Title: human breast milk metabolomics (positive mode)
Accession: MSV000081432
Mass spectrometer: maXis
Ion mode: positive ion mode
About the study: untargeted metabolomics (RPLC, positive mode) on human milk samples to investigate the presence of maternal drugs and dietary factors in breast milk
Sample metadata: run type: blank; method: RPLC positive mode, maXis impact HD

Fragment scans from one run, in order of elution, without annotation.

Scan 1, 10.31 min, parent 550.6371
550.638;100%
548.610;7%
548.566;7%
414.229;7%
323.153;7%
298.352;17%
245.001;7%
221.008;7%
177.016;9%
175.960;8%
161.029;7%
158.968;10%
148.986;9%
107.971;9%

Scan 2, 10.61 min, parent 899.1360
649.424;24%
284.971;25%
262.174;32%
261.177;40%
233.179;26%
229.149;47%
204.134;35%
203.134;100%
200.128;39%
175.136;46%
145.095;32%
117.093;41%
99.088;26%
87.048;69%

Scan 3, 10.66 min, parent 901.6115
901.609;100%
591.392;23%
475.294;23%
458.287;26%
418.248;24%
261.174;20%
243.945;22%
229.149;24%
226.959;28%
200.130;21%
185.122;19%
135.008;20%
88.051;20%
87.045;37%

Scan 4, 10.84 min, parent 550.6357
550.637;100%
548.614;9%
479.332;7%
344.130;7%
327.204;6%
298.355;18%
256.069;6%
255.081;7%
243.943;8%
226.954;6%
220.969;8%
148.987;9%
135.087;7%
107.969;9%

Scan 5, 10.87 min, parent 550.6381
550.639;100%
548.515;8%
485.406;7%
298.354;12%
281.005;9%
231.128;7%
176.988;7%
175.152;7%
172.101;7%
172.041;8%
163.077;8%
148.985;9%
133.090;8%
87.043;7%

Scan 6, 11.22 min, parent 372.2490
372.250;100%
370.312;14%
356.218;37%
327.236;10%
287.163;13%
283.269;14%
268.265;17%
205.135;10%
189.132;10%
172.107;10%
120.989;19%
109.102;10%
107.091;13%
63.883;10%

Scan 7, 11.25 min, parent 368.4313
368.432;100%
366.283;11%
309.178;10%
242.128;12%
237.143;11%
204.074;10%
194.046;10%
163.074;10%
163.000;37%
148.986;13%
147.003;10%
135.121;13%
107.054;12%
101.058;10%

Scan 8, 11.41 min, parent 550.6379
550.639;100%
548.645;7%
531.520;7%
524.541;7%
347.156;8%
345.211;10%
298.354;12%
230.022;6%
199.169;8%
163.003;14%
148.986;7%
135.008;10%
107.971;6%
91.985;9%

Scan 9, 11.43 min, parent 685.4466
685.446;100%
683.453;2%
553.354;2%
439.233;2%
351.980;2%
343.235;2%
343.171;2%
315.205;3%
287.159;3%
254.950;2%
226.958;4%
203.133;2%
159.083;2%
87.051;2%

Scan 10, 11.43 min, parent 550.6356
550.636;100%
533.470;6%
517.400;6%
396.076;7%
331.152;6%
298.351;9%
285.148;6%
273.156;6%
191.182;6%
159.033;6%
133.088;7%
90.978;10%
88.981;8%
65.000;6%

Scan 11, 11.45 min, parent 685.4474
685.447;100%
683.463;1%
682.216;1%
665.462;2%
609.403;1%
553.351;1%
552.341;1%
551.332;1%
497.281;2%
496.275;1%
442.221;1%
343.226;1%
243.949;1%
123.042;1%

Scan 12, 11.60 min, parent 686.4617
684.559;78%
684.450;76%
683.450;63%
538.574;63%
394.243;67%
345.207;82%
343.228;90%
336.711;65%
203.133;100%
175.134;92%
149.047;63%
148.984;90%
117.099;66%
87.048;78%

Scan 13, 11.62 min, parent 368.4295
368.432;100%
366.332;8%
366.183;8%
333.301;9%
324.332;20%
219.073;11%
216.085;9%
184.899;8%
163.003;14%
148.984;13%
145.993;8%
140.149;8%
138.128;8%
97.896;9%

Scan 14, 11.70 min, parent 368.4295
368.431;100%
327.242;18%
301.180;12%
295.194;10%
283.287;9%
268.262;11%
233.082;10%
212.969;9%
175.041;10%
163.003;10%
149.027;9%
148.986;12%
135.005;9%
98.055;9%

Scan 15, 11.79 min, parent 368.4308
368.432;100%
328.913;11%
327.242;11%
323.181;10%
231.056;12%
177.048;10%
163.003;20%
162.977;11%
141.068;11%
135.002;12%
131.000;11%
128.956;10%
110.903;12%
86.939;10%

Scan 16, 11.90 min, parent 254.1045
212.241;14%
186.113;22%
186.041;9%
173.102;11%
172.099;100%
134.099;11%
133.093;10%
131.089;10%
129.076;10%
120.991;9%
114.093;10%
112.079;39%
101.064;9%
87.046;48%

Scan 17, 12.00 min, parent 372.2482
372.246;100%
357.218;10%
356.216;14%
356.075;8%
342.199;9%
290.265;8%
283.257;10%
259.089;10%
215.170;8%
205.052;14%
183.065;8%
172.104;14%
170.965;8%
158.084;11%

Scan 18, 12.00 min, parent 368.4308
368.428;100%
299.158;9%
295.152;8%
268.266;15%
229.165;9%
222.131;9%
214.020;8%
186.117;8%
164.932;9%
148.983;13%
138.097;9%
105.076;9%
96.926;8%
90.976;10%

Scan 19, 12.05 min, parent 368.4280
368.431;100%
327.227;22%
302.139;11%
255.232;12%
241.042;11%
231.132;9%
222.139;15%
198.996;11%
170.099;11%
167.081;10%
148.986;25%
139.112;13%
95.088;12%
89.119;10%

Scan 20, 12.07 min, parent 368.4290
368.429;100%
327.303;12%
324.364;18%
324.337;11%
301.180;11%
193.782;13%
163.003;29%
162.977;11%
148.988;18%
135.003;11%
133.102;9%
121.089;12%
116.054;13%
90.977;11%

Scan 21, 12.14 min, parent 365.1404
365.142;48%
363.250;48%
307.266;37%
268.216;38%
236.975;36%
229.081;39%
184.985;38%
170.970;70%
162.997;68%
161.019;49%
158.965;100%
144.101;46%
101.074;49%
90.979;42%

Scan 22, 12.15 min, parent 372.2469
372.248;100%
370.267;14%
357.212;17%
356.284;10%
356.220;11%
289.118;10%
268.269;21%
211.012;10%
176.139;10%
176.039;11%
142.158;11%
133.102;10%
91.059;12%
90.973;12%

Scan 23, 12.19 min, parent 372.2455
372.247;100%
370.270;13%
358.227;13%
356.855;17%
356.213;16%
304.178;16%
289.994;13%
283.163;15%
243.136;15%
223.127;15%
173.103;12%
167.145;13%
134.099;13%
116.071;12%

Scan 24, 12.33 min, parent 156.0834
156.083;100%
154.146;7%
154.067;10%
153.141;6%
145.054;6%
143.083;8%
129.072;9%
128.066;12%
126.165;6%
119.878;6%
105.045;5%
103.058;6%
80.052;6%
78.036;9%

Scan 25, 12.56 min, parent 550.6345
550.633;100%
547.436;8%
349.001;8%
343.223;9%
325.211;8%
298.346;11%
291.027;8%
227.969;8%
211.000;7%
186.122;8%
184.985;7%
181.088;7%
136.122;7%
111.082;8%

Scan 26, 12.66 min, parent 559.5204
559.520;100%
557.405;5%
515.321;7%
512.421;5%
312.983;5%
284.952;6%
216.968;5%
203.131;5%
200.954;5%
184.996;4%
175.035;5%
148.985;11%
132.990;7%
120.991;7%

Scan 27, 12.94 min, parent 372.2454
372.244;100%
370.270;16%
356.215;19%
327.235;16%
327.153;12%
305.172;11%
268.262;12%
266.255;10%
238.950;11%
223.096;10%
172.101;16%
170.917;12%
130.086;10%
120.968;10%

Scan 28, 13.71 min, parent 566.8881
565.326;10%
429.286;9%
346.221;9%
343.218;13%
313.332;10%
284.293;9%
226.975;12%
226.953;100%
213.007;11%
162.997;13%
158.966;34%
142.161;9%
107.967;9%
90.976;22%

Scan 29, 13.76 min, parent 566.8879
345.198;16%
313.283;15%
294.941;25%
283.269;15%
227.954;19%
226.953;100%
221.119;16%
197.078;15%
162.998;14%
158.964;83%
155.176;15%
106.128;18%
98.068;16%
90.977;19%

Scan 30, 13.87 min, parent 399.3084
399.309;100%
397.289;5%
311.296;5%
297.298;4%
296.295;17%
284.258;5%
283.261;5%
233.133;4%
172.133;5%
172.100;4%
165.162;4%
132.988;5%
101.062;5%
95.088;5%

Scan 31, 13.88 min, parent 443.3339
443.333;100%
441.343;7%
441.314;12%
419.176;13%
373.164;4%
327.194;5%
300.158;5%
220.933;6%
162.995;6%
118.974;4%
109.106;5%
104.991;4%
90.976;7%
58.029;4%

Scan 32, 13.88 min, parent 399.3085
399.308;100%
397.287;15%
383.219;6%
379.312;9%
315.284;6%
311.294;11%
296.294;24%
243.078;6%
194.949;8%
172.130;7%
167.078;6%
134.982;5%
98.101;7%
87.051;6%

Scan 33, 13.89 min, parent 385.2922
385.293;100%
383.272;17%
341.190;24%
339.218;12%
324.325;12%
316.194;15%
315.189;18%
299.205;11%
234.087;10%
226.043;10%
186.907;10%
121.100;11%
95.086;10%
87.042;10%

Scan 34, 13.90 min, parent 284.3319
284.331;100%
256.890;12%
240.231;27%
238.126;13%
235.882;10%
220.871;10%
216.879;11%
215.891;13%
149.944;10%
149.098;12%
148.979;15%
116.967;10%
101.060;13%
53.071;11%

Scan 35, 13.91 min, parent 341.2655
341.262;50%
339.167;24%
299.191;20%
295.773;23%
255.228;20%
240.231;100%
219.940;21%
183.173;28%
182.117;20%
151.080;21%
134.998;23%
130.049;26%
117.958;21%
99.044;19%

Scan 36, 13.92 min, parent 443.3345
443.333;100%
441.354;10%
441.314;20%
419.183;9%
399.237;8%
373.152;6%
357.150;12%
336.172;6%
299.202;9%
237.034;6%
220.931;11%
182.088;10%
152.086;6%
148.983;7%

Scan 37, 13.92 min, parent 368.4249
368.423;100%
356.220;19%
355.402;10%
324.320;17%
323.204;9%
271.819;9%
268.265;21%
218.751;8%
173.035;9%
160.820;9%
148.986;10%
107.968;9%
90.978;12%
59.977;9%

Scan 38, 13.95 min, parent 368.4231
368.424;100%
366.227;9%
356.211;12%
297.708;8%
231.093;9%
213.010;9%
201.046;8%
186.147;8%
175.002;11%
164.012;8%
162.998;13%
149.027;10%
123.050;8%
107.967;8%
